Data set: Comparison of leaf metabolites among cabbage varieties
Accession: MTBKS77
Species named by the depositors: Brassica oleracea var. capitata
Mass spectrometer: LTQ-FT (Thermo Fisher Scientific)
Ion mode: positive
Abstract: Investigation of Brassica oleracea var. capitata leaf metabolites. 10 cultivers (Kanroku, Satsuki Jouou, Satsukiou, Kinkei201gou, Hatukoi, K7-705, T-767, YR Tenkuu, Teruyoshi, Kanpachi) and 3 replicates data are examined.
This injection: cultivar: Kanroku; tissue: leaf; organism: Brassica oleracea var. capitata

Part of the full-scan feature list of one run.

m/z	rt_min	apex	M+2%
359.757	10.49	7.3e3	-
267.236	10.49	6.2e3	-
207.159	10.49	5.2e3	-
607.264	10.49	5.1e3	-
378.043	10.52	1.1e4	-
470.356	10.59	1.5e4	-
224.185	10.66	1.3e4	-
294.264	10.66	9.4e3	-
172.133	10.66	4.6e3	-
1146.752	10.71	1.7e4	-
382.029	10.71	1.3e4	-
324.207	10.71	1.1e4	-
308.000	10.71	8.2e3	-
381.029	10.71	4.5e3	-
332.133	10.75	2.4e4	-
1102.621	10.75	6.7e3	-
381.035	10.78	1.6e4	-
359.744	10.78	8.0e3	-
1101.736	10.78	5.0e3	-
1120.727	10.81	2.7e4	-
376.042	10.81	2.2e4	-
359.747	10.81	9.1e3	-
259.087	10.81	8.0e3	-
171.076	10.84	4.9e4	-
259.091	10.84	1.2e4	-
223.518	10.84	9.5e3	-
171.077	10.84	8.0e3	-
612.288	10.84	5.7e3	-
812.417	10.93	1.1e4	-
539.630	10.93	8.0e3	-
324.206	10.96	1.0e4	-
274.006	10.96	7.1e3	-
215.850	11.00	7.5e3	-
391.284	11.03	1.2e4	-
470.356	11.03	1.1e4	-
611.214	11.03	6.3e3	-
195.087	11.06	8.9e3	-
811.440	11.06	5.4e3	-
249.206	11.12	1.8e4	-
551.853	11.12	1.4e4	-
268.061	11.12	1.0e4	-
610.305	11.12	5.0e3	-
324.207	11.15	9.1e3	-
1140.655	11.15	7.5e3	-
207.159	11.15	6.6e3	-
540.592	11.15	5.3e3	-
376.046	11.19	8.7e3	-
307.077	11.19	6.6e3	-
613.159	11.22	2.0e4	-
382.028	11.22	1.1e4	-
334.149	11.22	1.0e4	-
818.397	11.22	6.4e3	-
811.878	11.22	5.3e3	-
307.083	11.25	3.7e4	-
540.612	11.25	3.5e4	-
274.006	11.25	9.0e3	-
249.198	11.25	4.4e3	-
380.036	11.28	7.8e3	-
359.751	11.33	8.3e3	-
469.353	11.37	4.1e4	-
540.946	11.37	2.7e4	-
224.185	11.37	1.2e4	-
198.185	11.37	9.1e3	-
182.081	11.40	1.7e4	-
469.347	11.40	5.9e3	-
1123.676	11.44	1.5e4	-
223.107	11.50	1.3e4	-
268.061	11.50	8.4e3	-
235.182	11.56	2.3e4	-
267.236	11.56	6.9e3	-
224.012	11.56	4.5e3	-
470.356	11.59	1.9e4	-
182.081	11.59	1.7e4	-
391.284	11.59	9.2e3	-
195.087	11.59	8.3e3	-
379.038	11.63	3.6e4	-
381.035	11.63	1.4e4	-
382.029	11.63	1.2e4	-
469.340	11.63	6.2e3	-
810.937	11.66	1.1e4	-
268.061	11.66	1.1e4	-
810.453	11.66	6.8e3	-
182.081	11.69	2.2e4	-
1139.651	11.77	1.2e4	-
613.210	11.77	6.4e3	-
173.126	11.83	2.4e4	-
755.062	11.83	1.3e4	-
313.121	11.86	1.1e4	-
540.947	11.93	2.4e4	-
380.022	11.93	1.5e4	-
612.207	11.96	2.3e4	-
379.038	12.04	4.1e4	-
811.402	12.07	3.0e4	-
338.253	12.07	2.1e4	-
1495.792	12.10	3.3e4	-
132.100	12.10	2.7e4	-
263.145	12.10	2.2e4	-
1232.789	12.13	4.9e4	-
319.149	12.18	3.6e4	-
313.115	12.23	4.6e4	-
182.078	12.23	3.6e4	-
182.080	12.23	3.5e4	-
266.232	12.25	2.2e4	-
297.039	12.28	3.7e4	-
379.038	12.28	3.6e4	-
1123.676	12.28	1.8e4	-
1120.726	12.31	2.3e4	-
381.035	12.31	1.6e4	-
1146.751	12.31	1.5e4	-
205.082	12.31	1.4e4	-
810.937	12.31	9.8e3	-
469.353	12.37	4.2e4	-
1147.757	12.40	1.3e4	-
1124.678	12.40	1.3e4	-
380.300	12.49	3.2e4	-
132.102	12.49	2.7e4	-
610.273	12.52	2.6e4	-
755.063	12.52	1.2e4	-
132.102	12.55	4.8e4	-
810.436	12.55	2.1e4	-
1118.642	12.55	1.3e4	-
380.023	12.58	1.9e4	-
612.207	12.68	2.8e4	-
610.211	12.68	2.0e4	-
236.179	12.68	6.6e3	-
224.185	12.72	8.2e3	-
469.339	12.72	6.8e3	-
539.615	12.75	1.1e4	-
324.206	12.75	8.5e3	-
269.814	12.79	9.8e3	-
198.185	12.79	6.5e3	-
379.038	12.82	3.9e4	-
268.061	12.82	1.3e4	-
269.810	12.82	8.1e3	-
607.264	12.82	6.4e3	-
223.504	12.82	5.7e3	-
645.130	12.85	3.8e4	-
249.206	12.85	1.6e4	-
540.604	12.85	7.0e3	-
540.927	12.85	6.6e3	-
206.102	12.90	2.4e4	-
173.128	12.90	2.1e4	-
198.185	12.90	7.8e3	-
834.909	12.90	6.9e3	-
268.061	12.93	1.5e4	-
224.185	12.93	1.5e4	-
274.006	12.93	1.2e4	-
222.037	12.93	6.0e3	-
539.633	12.96	9.7e3	-
308.269	12.96	9.7e3	-
1118.763	12.96	5.5e3	-
781.261	13.00	4.8e4	-
798.245	13.00	1.1e4	-
195.087	13.00	9.5e3	-
781.246	13.00	6.6e3	-
614.205	13.03	6.6e3	-
236.185	13.03	5.6e3	-
382.029	13.07	1.3e4	-
610.305	13.07	5.8e3	-
249.206	13.12	1.5e4	-
274.006	13.12	1.2e4	-
324.207	13.12	8.6e3	-
224.011	13.12	7.8e3	-
1146.675	13.15	5.7e3	-
811.879	13.15	5.3e3	-
1119.796	13.15	4.8e3	-
224.185	13.19	1.3e4	-
391.284	13.19	1.0e4	-
195.087	13.19	8.7e3	-
381.035	13.22	1.7e4	-
1119.649	13.22	7.3e3	-
266.228	13.25	6.9e3	-
249.206	13.29	1.7e4	-
1104.702	13.29	8.3e3	-
222.037	13.29	6.9e3	-
382.029	13.34	1.1e4	-
359.750	13.34	1.0e4	-
252.217	13.34	6.2e3	-
611.214	13.34	5.9e3	-
268.061	13.37	1.5e4	-
308.269	13.37	9.7e3	-
309.997	13.37	9.1e3	-
657.265	13.41	5.9e3	-
540.946	13.44	4.0e4	-
224.185	13.44	1.3e4	-
359.753	13.44	9.1e3	-
236.184	13.47	4.0e4	-
1146.752	13.47	2.7e4	-
1140.654	13.47	9.5e3	-
812.417	13.51	9.4e3	-
269.809	13.51	7.6e3	-
471.149	13.56	2.3e4	-
506.186	13.56	1.5e4	-
489.160	13.56	1.4e4	-
381.035	13.63	1.6e4	-
268.061	13.63	1.3e4	-
391.284	13.63	9.5e3	-
195.087	13.66	8.1e3	-
657.265	13.66	6.9e3	-
143.118	13.66	6.6e3	-
360.132	13.70	1.6e4	-
325.137	13.73	4.5e4	-
236.184	13.73	4.1e4	-
325.132	13.73	3.0e4	-
551.351	13.73	2.1e4	-
223.504	13.73	7.8e3	-
614.204	13.78	5.7e3	-
1102.739	13.78	4.9e3	-
541.280	13.81	1.4e4	-
195.088	13.81	1.4e4	-
337.160	13.81	8.9e3	-
811.901	13.81	8.1e3	-
470.357	13.85	2.6e4	-
249.206	13.85	1.5e4	-
382.029	13.85	1.3e4	-
198.185	13.85	1.2e4	-
328.160	13.88	3.3e4	-
247.129	13.91	1.7e4	-
508.148	13.91	6.7e3	-
359.744	13.91	6.4e3	-
252.217	13.91	5.1e3	-
376.021	13.91	4.8e3	-
640.285	13.95	4.5e3	-
224.011	14.00	6.5e3	-
391.284	14.03	1.1e4	-
249.206	14.06	1.6e4	-
198.185	14.06	1.1e4	-
324.207	14.06	9.3e3	-
215.851	14.06	9.2e3	-
199.029	14.06	7.2e3	-
142.097	14.06	5.0e3	-
609.234	14.10	5.1e3	-
236.184	14.13	4.6e4	-
1495.801	14.13	1.1e4	-
308.000	14.13	9.7e3	-
539.613	14.13	8.8e3	-
811.878	14.13	8.4e3	-
215.849	14.13	8.4e3	-
818.396	14.13	6.5e3	-
381.035	14.16	2.2e4	-
226.071	14.16	2.2e4	-
267.097	14.16	2.0e4	-
819.413	14.16	9.8e3	-
1118.764	14.21	9.0e3	-
143.118	14.21	8.5e3	-
320.134	14.24	2.4e4	-
471.149	14.24	1.3e4	-
224.185	14.24	1.3e4	-
551.852	14.24	1.2e4	-
607.264	14.24	1.1e4	-
540.605	14.24	9.8e3	-
207.159	14.24	5.6e3	-
266.232	14.28	4.0e4	-
337.160	14.28	1.7e4	-
540.592	14.31	5.4e3	-
810.398	14.34	4.4e4	-
413.199	14.34	1.8e4	-
268.061	14.34	9.1e3	-
249.206	14.37	1.6e4	-
382.029	14.37	1.4e4	-
541.281	14.37	1.3e4	-
365.191	14.37	1.3e4	-
337.160	14.40	2.9e4	-
1121.732	14.40	9.1e3	-
309.997	14.45	7.7e3	-
266.230	14.48	1.3e4	-
428.179	14.48	1.2e4	-
428.186	14.48	9.9e3	-
378.043	14.51	1.2e4	-
236.180	14.51	7.7e3	-
236.184	14.54	3.7e4	-
654.239	14.54	1.5e4	-
324.207	14.54	8.3e3	-
143.118	14.57	5.4e3	-
208.115	14.60	4.2e4	-
810.900	14.60	4.0e4	-
818.913	14.67	1.8e4	-
1102.621	14.67	9.3e3	-
611.287	14.70	4.3e4	-
684.249	14.70	3.2e4	-
414.284	14.70	2.8e4	-
677.103	14.73	3.5e4	-
726.359	14.73	2.0e4	-
379.034	14.73	1.1e4	-
811.400	14.76	2.2e4	-
811.376	14.76	1.7e4	-
382.029	14.79	1.7e4	-
224.185	14.82	1.9e4	-
471.089	14.82	1.8e4	-
198.185	14.82	1.5e4	-
482.089	14.85	3.1e4	-
266.232	14.90	4.0e4	-
249.206	14.90	1.6e4	-
308.000	14.90	9.6e3	-
1118.765	14.90	6.0e3	-
319.140	14.93	1.1e4	-
1101.736	14.93	7.0e3	-
641.270	14.96	1.2e4	-
236.177	14.96	4.7e3	-
470.357	14.99	2.0e4	-
324.206	14.99	1.1e4	-
195.087	14.99	1.0e4	-
223.501	14.99	7.3e3	-
811.439	14.99	6.7e3	-
611.263	14.99	5.5e3	-
536.197	15.02	3.4e4	-
378.039	15.02	3.2e4	-
1119.647	15.05	1.2e4	-
610.305	15.05	8.6e3	-
1104.702	15.05	6.0e3	-
294.263	15.08	9.8e3	-
207.159	15.08	7.9e3	-
810.954	15.08	7.7e3	-
609.234	15.08	6.1e3	-
220.117	15.13	1.4e4	-
220.115	15.13	8.0e3	-
412.196	15.16	1.4e4	-
143.118	15.16	5.3e3	-
267.236	15.19	7.2e3	-
354.070	15.22	2.6e4	-
318.154	15.22	1.9e4	-
610.273	15.22	1.8e4	-
746.234	15.22	1.3e4	-
812.419	15.22	1.2e4	-
1102.618	15.22	6.7e3	-
354.075	15.25	3.4e4	-
1139.650	15.25	1.3e4	-
1123.721	15.25	4.9e3	-
318.148	15.28	7.4e3	-
1101.736	15.28	7.0e3	-
224.185	15.31	1.6e4	-
811.877	15.31	6.4e3	-
142.097	15.31	5.9e3	-
506.186	15.36	1.7e4	-
495.114	15.36	7.8e3	-
236.184	15.39	3.8e4	-
376.042	15.39	3.3e4	-
381.035	15.39	1.8e4	-
249.206	15.39	1.7e4	-
269.811	15.39	1.0e4	-
810.452	15.39	8.2e3	-
503.187	15.42	2.3e4	-
380.037	15.42	1.1e4	-
359.742	15.42	8.7e3	-
1148.759	15.42	7.2e3	-
539.623	15.45	1.3e4	-
382.029	15.48	1.8e4	-
1121.730	15.51	9.3e3	-
309.997	15.55	1.2e4	-
199.107	15.55	1.1e4	-
359.747	15.55	8.8e3	-
207.159	15.55	6.2e3	-
235.183	15.63	3.9e4	-
378.039	15.63	3.7e4	-
1146.752	15.63	2.7e4	-
470.357	15.63	2.2e4	-
158.081	15.63	1.3e4	-
224.185	15.66	1.4e4	-
308.000	15.66	1.2e4	-
834.908	15.66	7.6e3	-
442.207	15.69	3.1e4	-
541.280	15.69	1.6e4	-
1125.681	15.69	9.1e3	-
274.006	15.69	8.3e3	-
469.339	15.69	6.7e3	-
540.593	15.69	5.0e3	-
381.035	15.76	2.1e4	-
359.751	15.76	1.1e4	-
539.633	15.76	1.0e4	-
324.207	15.76	8.8e3	-
540.612	15.79	4.5e4	-
551.853	15.79	1.7e4	-
610.296	15.79	8.3e3	-
215.849	15.79	7.3e3	-
609.235	15.79	5.5e3	-
294.264	15.84	1.3e4	-
376.021	15.84	4.8e3	-
195.087	15.87	9.4e3	-
269.811	15.87	8.7e3	-
818.396	15.87	6.3e3	-
198.185	15.91	1.1e4	-
199.029	15.91	1.1e4	-
812.420	15.91	8.0e3	-
611.214	15.91	6.9e3	-
284.207	15.94	2.5e4	-
811.902	15.94	1.3e4	-
256.175	15.97	4.3e4	-
249.206	15.97	1.7e4	-
1101.735	15.97	7.2e3	-
256.171	15.97	6.6e3	-
1147.756	16.00	2.4e4	-
392.148	16.00	1.5e4	-
810.436	16.00	1.3e4	-
427.083	16.00	6.1e3	-
224.185	16.04	1.4e4	-
195.087	16.04	9.4e3	-
308.000	16.09	1.1e4	-
495.113	16.09	9.0e3	-
377.046	16.09	4.8e3	-
392.148	16.12	3.1e4	-
